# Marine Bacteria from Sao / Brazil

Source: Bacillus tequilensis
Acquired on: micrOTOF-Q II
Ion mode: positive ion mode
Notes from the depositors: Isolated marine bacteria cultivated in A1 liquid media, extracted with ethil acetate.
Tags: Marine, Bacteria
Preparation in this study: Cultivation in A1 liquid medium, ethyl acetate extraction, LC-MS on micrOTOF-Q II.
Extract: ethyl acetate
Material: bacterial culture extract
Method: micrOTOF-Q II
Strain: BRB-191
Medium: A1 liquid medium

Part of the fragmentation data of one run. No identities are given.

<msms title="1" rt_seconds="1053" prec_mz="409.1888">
<masses>91.0507 95.0806 105.0672 107.0860 109.0996 118.0640 266.1296 267.1281 294.1232 295.1241 323.2720 339.2702 340.2539 341.2811 357.2753 359.2977 375.3092 392.1812</masses>
<heights>5 4 10 4 4 4 90 18 25 12 5 5 4 100 15 37 4 6</heights>
</msms>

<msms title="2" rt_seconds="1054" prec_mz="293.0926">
<masses>105.0649 110.0690 111.0217 115.0485 119.0676 131.0561 145.1044 169.0770 179.0903 251.0913 252.0913 257.1063 261.0685 275.1958 279.0745 280.0776 291.1492 291.2449</masses>
<heights>12 14 13 14 12 13 17 12 11 13 11 11 44 20 100 30 18 40</heights>
</msms>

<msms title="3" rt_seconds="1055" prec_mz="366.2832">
<masses>103.0536 106.0633 111.0776 112.0361 116.0344 117.0864 126.0859 140.0392 157.1242 268.1306 298.1388 319.1498 321.1208 330.1631 348.2917 349.2554 350.1352 350.2399</masses>
<heights>22 70 18 52 18 33 19 34 59 46 18 21 22 38 51 100 18 35</heights>
</msms>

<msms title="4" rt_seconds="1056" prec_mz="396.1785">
<masses>98.0917 105.0677 263.1182 268.0988 283.1260 310.1104 311.1732 312.1469 322.1327 340.1587 341.1675 341.2704 358.2962 359.2949 368.1908 369.2053 378.1606 396.1779</masses>
<heights>10 24 10 17 15 40 12 16 24 72 21 28 20 11 51 11 29 100</heights>
</msms>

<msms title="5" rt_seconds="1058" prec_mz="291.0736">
<masses>103.0536 105.0693 106.0695 107.0673 117.0511 118.0704 128.0369 135.0950 142.0849 241.1624 250.2633 263.1043 272.1406 273.1878 274.1160 279.0808 289.2036 291.0769</masses>
<heights>8 19 32 14 11 10 7 7 8 10 12 7 8 9 13 34 7 100</heights>
</msms>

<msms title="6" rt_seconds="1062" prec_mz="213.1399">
<masses>91.0497 93.0482 94.0625 95.0590 96.0689 102.0527 103.0451 105.0606 107.0584 115.0510 116.0544 121.0750 122.0812 123.0871 129.0547 135.0995 139.0482 140.0503</masses>
<heights>6 5 7 10 23 4 4 6 21 18 9 100 85 29 7 5 5 5</heights>
</msms>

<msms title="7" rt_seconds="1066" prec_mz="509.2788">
<masses>275.1190 277.1374 278.1295 324.1517 326.1684 339.1785 353.1713 354.1735 365.1668 367.1789 368.1809 369.1770 381.1993 382.2022 395.2086 396.2144 397.2184 509.2784</masses>
<heights>1 4 1 1 1 1 3 2 1 14 6 2 16 5 16 3 1 100</heights>
</msms>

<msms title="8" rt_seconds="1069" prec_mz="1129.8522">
<masses>483.3921 484.4005 501.4035 502.4053 519.4148 520.4171 541.3959 557.4094 558.4120 559.4167 575.4197 576.4277 593.4291 594.4354 611.4413 612.4463 613.4448 1129.8562</masses>
<heights>13 4 13 4 38 11 3 44 19 5 24 8 9 3 100 40 9 7</heights>
</msms>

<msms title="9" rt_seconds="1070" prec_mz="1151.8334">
<masses>519.4158 520.4114 541.3973 542.4030 543.4067 557.4043 558.4068 575.4182 576.4229 611.4425 612.4442 633.4238 634.4288 635.4319 636.4350 1151.8376</masses>
<heights>2 1 19 6 2 3 2 2 1 8 4 100 42 9 2 3</heights>
</msms>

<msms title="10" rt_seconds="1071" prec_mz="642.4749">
<masses>98.0957 130.0487 294.1339 320.1228 323.1613 333.1669 366.1634 381.3275 483.3875 495.1653 501.3922 507.2256 542.4156 608.3276 623.2643 628.2549 639.4908 642.4729</masses>
<heights>4 1 1 1 1 1 1 1 1 1 1 1 2 1 2 1 1 100</heights>
</msms>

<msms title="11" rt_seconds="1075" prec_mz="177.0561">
<masses>99.5919 102.0676 115.5111 149.0198 160.5713</masses>
<heights>18 12 12 100 13</heights>
</msms>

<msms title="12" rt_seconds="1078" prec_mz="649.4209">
<masses>323.1809 649.4200</masses>
<heights>1 100</heights>
</msms>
